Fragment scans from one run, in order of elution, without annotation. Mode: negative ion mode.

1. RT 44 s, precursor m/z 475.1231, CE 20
#m/z;RA
99.0430;47
111.0450;57
116.9052;100
123.0477;83
129.0167;85
137.0600;65
152.0014;84
162.9822;63
165.0913;49
166.0168;83

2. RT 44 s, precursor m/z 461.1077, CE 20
#m/z;RA
116.9066;60
117.0177;29
118.9931;31
125.9948;32
135.0289;28
162.9823;100
262.7628;23
323.0849;27
329.1343;26
441.8715;27

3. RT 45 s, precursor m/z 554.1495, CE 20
#m/z;RA
99.0462;72
112.9820;70
113.0264;61
116.9087;61
197.0479;73
240.0906;100
273.0402;79
294.1221;57
296.8146;53
461.8442;45

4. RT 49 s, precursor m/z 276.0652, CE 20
#m/z;RA
65.0506;28
71.0471;31
80.9948;75
82.0649;65
99.0810;25
136.0329;26
144.0453;19
151.0228;25
156.0381;21
192.0636;100

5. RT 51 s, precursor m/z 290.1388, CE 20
#m/z;RA
41.9986;19
59.0131;14
61.9887;26
79.9568;32
98.0701;25
131.0491;18
135.0329;100
176.1058;21
183.9993;18
233.1142;32

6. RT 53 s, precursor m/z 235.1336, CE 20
#m/z;RA
81.0349;46
83.0504;52
105.0693;60
149.0229;56
149.0947;51
163.1118;95
180.0796;52
201.0881;48
215.1231;63
235.1314;100

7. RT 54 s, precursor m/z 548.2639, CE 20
#m/z;RA
100.9333;73
101.0205;36
104.0355;32
181.1209;30
261.2105;28
271.2062;47
309.2028;33
465.9305;29
529.2681;41
548.2635;100

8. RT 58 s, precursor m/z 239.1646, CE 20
#m/z;RA
73.0527;33
97.0676;32
110.0729;100
141.1293;43
157.0403;100
169.8083;49
175.9027;27
181.0884;43
209.0658;47
218.9010;51

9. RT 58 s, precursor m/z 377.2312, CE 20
#m/z;RA
59.0158;51
81.0334;33
100.0937;36
165.0915;33
181.1221;100
195.1027;47
211.1340;45
259.1680;44
315.1583;52
333.2392;35

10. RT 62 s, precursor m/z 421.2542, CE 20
#m/z;RA
59.0132;39
89.0250;30
97.0303;100
98.0362;26
170.9922;26
179.0646;24
219.9872;35
276.9243;22
346.2406;24
377.2710;28

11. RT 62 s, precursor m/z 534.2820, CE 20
#m/z;RA
96.9686;41
192.9826;48
195.1267;35
278.0299;43
300.1829;37
319.2295;39
337.2353;36
449.3171;34
485.3463;32
534.2849;100

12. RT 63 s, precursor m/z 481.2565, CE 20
#m/z;RA
60.9942;88
61.9888;88
65.0405;73
85.0078;79
126.0301;75
173.1162;73
202.9208;100
216.0430;74
295.2267;99
318.0144;82

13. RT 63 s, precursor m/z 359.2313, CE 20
#m/z;RA
59.0138;100
161.0577;27
169.0892;22
169.1253;38
176.9920;20
208.1820;16
258.8516;20
295.2184;21
331.1932;42
339.2351;23

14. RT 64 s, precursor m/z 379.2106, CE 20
#m/z;RA
43.9512;52
44.9826;53
59.0140;100
61.9888;46
96.9689;61
137.0600;70
163.0772;45
175.1109;50
209.1161;48
361.2392;46

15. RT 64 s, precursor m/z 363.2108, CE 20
#m/z;RA
59.0132;82
112.0387;100
115.1198;65
162.7999;62
168.0247;78
171.1033;72
181.1213;94
221.1173;72
257.1269;65
281.0045;61

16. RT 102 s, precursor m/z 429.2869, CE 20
#m/z;RA
54.8979;21
59.0153;100
61.9888;20
93.8696;23
180.9107;19
200.9556;18
319.2613;25
347.2522;25
353.9543;21
385.3069;66

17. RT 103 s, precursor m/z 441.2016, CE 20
#m/z;RA
112.9860;8
141.0146;12
178.9064;8
204.1258;11
273.2126;8
276.9173;11
276.9359;23
313.2299;10
358.8586;11
441.2006;100

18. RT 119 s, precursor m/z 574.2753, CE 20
#m/z;RA
179.8839;21
196.0356;100
236.0279;52
278.7662;24
315.9883;21
410.9793;22
452.2754;23
472.1937;32
474.2630;78
574.2709;76

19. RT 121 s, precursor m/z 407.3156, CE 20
#m/z;RA
59.0135;87
89.9814;25
112.9859;33
144.0714;27
156.0129;29
255.0139;31
325.1816;90
367.1012;28
375.4243;31
407.3141;100

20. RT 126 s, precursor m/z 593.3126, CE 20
#m/z;RA
113.0598;19
131.0347;30
173.0832;16
179.1204;22
187.0617;53
255.2291;39
304.9339;38
384.4186;17
423.2480;100
478.2938;25

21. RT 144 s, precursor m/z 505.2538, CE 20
#m/z;RA
59.0133;50
61.0105;22
110.9855;39
139.0728;30
255.2318;71
281.2317;25
389.1769;24
423.2504;100
461.1874;19
503.5517;21

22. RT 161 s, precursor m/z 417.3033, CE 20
#m/z;RA
59.0141;100
62.9251;10
69.0810;10
176.9875;9
279.2314;8
289.2494;24
315.2691;10
329.0908;18
357.2353;7
417.3005;50

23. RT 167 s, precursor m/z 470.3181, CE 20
#m/z;RA
61.9888;13
69.0346;33
113.0242;100
114.0264;25
127.0387;10
132.0376;10
159.0311;10
187.0573;11
282.2536;15
451.3264;31

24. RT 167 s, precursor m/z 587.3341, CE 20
#m/z;RA
83.0473;29
137.0963;92
165.0165;58
181.0861;95
255.2348;94
340.9139;33
383.2346;49
391.8536;41
423.2515;66
587.3389;100

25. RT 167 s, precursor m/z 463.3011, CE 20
#m/z;RA
61.9884;67
180.9431;56
217.0038;47
281.2495;53
292.1517;31
295.2610;45
298.8838;100
322.8858;53
380.8841;35
436.3087;58

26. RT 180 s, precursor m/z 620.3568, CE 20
#m/z;RA
157.0870;54
212.1720;58
283.2634;100
354.0956;64
433.3232;50
477.3264;66
501.7744;44
566.9774;54
607.4011;41
620.3575;88

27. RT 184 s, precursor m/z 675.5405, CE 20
#m/z;RA
149.0984;6
255.2315;100
256.2260;7
437.2674;5
438.2708;15
439.2683;5
473.2656;8
587.3326;8
588.3433;7
593.4626;5

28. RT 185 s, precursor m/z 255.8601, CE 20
#m/z;RA
255.2333;100
256.2365;26

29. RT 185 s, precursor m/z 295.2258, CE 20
#m/z;RA
79.0211;23
134.0457;32
155.0729;27
166.0986;22
201.7595;16
226.9217;22
251.2416;15
255.2315;100
277.1788;24
295.2274;74

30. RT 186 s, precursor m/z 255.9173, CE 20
#m/z;RA
237.2228;100

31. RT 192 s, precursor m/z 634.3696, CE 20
#m/z;RA
141.0149;51
236.7304;52
281.2467;92
465.2925;95
553.2861;53
556.1998;53
595.9277;56
596.6258;68
599.3841;50
634.3671;100

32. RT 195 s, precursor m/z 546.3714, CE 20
#m/z;RA
59.0139;37
170.0530;59
187.0595;100
188.0624;77
271.0345;28
279.1031;28
284.2642;45
300.8818;27
542.8330;41
546.3683;29

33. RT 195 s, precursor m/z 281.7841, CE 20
#m/z;RA
281.2492;100
282.2521;16

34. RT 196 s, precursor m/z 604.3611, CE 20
#m/z;RA
61.9889;21
85.0095;17
152.9944;22
280.7386;27
281.2491;83
322.2175;21
325.2635;19
363.8193;17
464.0807;18
604.3602;100

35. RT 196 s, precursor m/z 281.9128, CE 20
#m/z;RA
281.2491;100
282.2521;22

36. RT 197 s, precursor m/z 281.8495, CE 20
#m/z;RA
281.2493;100
282.2524;19

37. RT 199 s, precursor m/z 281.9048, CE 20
#m/z;RA
281.2491;100
282.2519;22

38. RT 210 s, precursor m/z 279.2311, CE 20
#m/z;RA
75.0293;16
81.9518;49
84.9673;15
91.8801;7
174.9454;23
175.0143;16
176.9268;34
196.9324;8
216.0006;18
279.2309;100

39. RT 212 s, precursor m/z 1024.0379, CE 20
#m/z;RA
59.0505;46
102.9754;93
379.9317;96
412.2749;42
469.9489;100
581.9513;59
603.9603;99
693.9725;67
827.9817;61
888.3798;40

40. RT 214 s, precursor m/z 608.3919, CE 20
#m/z;RA
88.0017;11
113.1522;10
141.0137;12
197.1171;15
223.0800;10
310.2788;12
331.9142;13
369.0413;10
444.1462;26
534.3552;100

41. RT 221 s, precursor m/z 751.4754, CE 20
#m/z;RA
61.9884;78
132.9015;58
159.1011;45
275.0315;73
291.1953;100
326.1843;45
421.1986;40
569.9042;44
601.2673;48
751.4722;87

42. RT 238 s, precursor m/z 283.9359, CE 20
#m/z;RA
283.2649;100
284.2682;32

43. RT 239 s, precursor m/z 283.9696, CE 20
#m/z;RA
283.2647;100
284.2681;31

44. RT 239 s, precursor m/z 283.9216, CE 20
#m/z;RA
283.2649;100
284.2681;20

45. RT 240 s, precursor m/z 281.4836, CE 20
#m/z;RA
60.0346;22
73.9347;73
101.0026;30
113.0233;29
141.8609;40
165.0946;26
175.0236;41
198.9654;100
203.9571;53
233.9409;65

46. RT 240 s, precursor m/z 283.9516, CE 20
#m/z;RA
283.2649;100
284.2679;33

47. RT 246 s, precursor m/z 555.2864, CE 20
#m/z;RA
61.9888;13
127.0738;20
141.0175;33
155.0331;13
242.9352;14
283.2577;34
309.2755;31
310.2789;13
391.2815;100
515.2202;14

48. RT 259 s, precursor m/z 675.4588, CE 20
#m/z;RA
85.0076;16
214.0480;16
255.2324;25
265.0067;25
269.2103;50
327.1577;13
347.0103;39
348.0142;16
388.0240;18
675.4592;100

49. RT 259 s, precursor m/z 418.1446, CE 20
#m/z;RA
59.0143;100
60.0175;5

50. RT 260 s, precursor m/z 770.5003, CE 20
#m/z;RA
61.9889;37
83.0499;11
100.0798;13
223.7397;16
336.2269;14
458.6611;20
459.0706;18
525.1960;12
727.0490;12
770.4985;100

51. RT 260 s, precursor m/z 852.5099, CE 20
#m/z;RA
41.0656;30
61.9879;28
102.0536;42
182.9776;26
190.1733;34
243.7277;30
257.1158;30
619.7355;39
635.0116;41
852.5059;100

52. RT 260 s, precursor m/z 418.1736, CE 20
#m/z;RA
59.0142;100
60.0172;7

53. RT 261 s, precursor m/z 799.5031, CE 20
#m/z;RA
84.0092;66
223.0178;100
260.0719;64
305.0249;81
315.1916;60
451.5223;70
565.5826;84
665.2587;66
688.6018;62
764.5601;59

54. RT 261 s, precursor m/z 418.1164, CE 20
#m/z;RA
59.0143;100
60.0175;5

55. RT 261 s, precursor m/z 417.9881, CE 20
#m/z;RA
59.0144;100

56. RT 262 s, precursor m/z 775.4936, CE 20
#m/z;RA
85.0089;81
113.0945;77
115.0378;60
170.1572;68
177.0553;100
181.0877;78
327.2145;80
399.1791;77
416.3208;60
508.7977;97

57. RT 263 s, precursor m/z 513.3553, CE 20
#m/z;RA
61.9891;13
106.9888;11
110.0078;13
111.0039;100
180.9946;12
223.0164;11
266.9764;10
493.3482;35
494.3548;9
513.3536;29

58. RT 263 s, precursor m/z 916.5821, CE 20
#m/z;RA
78.9563;10
96.9584;13
122.9694;10
125.0572;11
325.1775;9
420.8564;8
551.9302;10
579.2924;9
768.5430;10
916.5859;100

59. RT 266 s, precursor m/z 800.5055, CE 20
#m/z;RA
61.9890;33
78.9594;97
140.0089;30
148.8147;30
163.1144;46
182.1608;49
223.9892;29
327.7993;33
526.7769;30
800.5073;100

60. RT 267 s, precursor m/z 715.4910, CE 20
#m/z;RA
207.1399;38
229.9201;30
253.2135;29
357.9345;44
460.9108;20
469.9382;43
491.4203;23
550.9425;27
683.4551;44
715.4847;100

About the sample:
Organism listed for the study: Mesocricetus auratus
MS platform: Agilent 6545 QTOF
Sample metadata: chromatography: Reversed phase; Agilent InfinityLab Poroshell 120 EC-C18 (100 x 3mm,2.7um); material: Brain
Study: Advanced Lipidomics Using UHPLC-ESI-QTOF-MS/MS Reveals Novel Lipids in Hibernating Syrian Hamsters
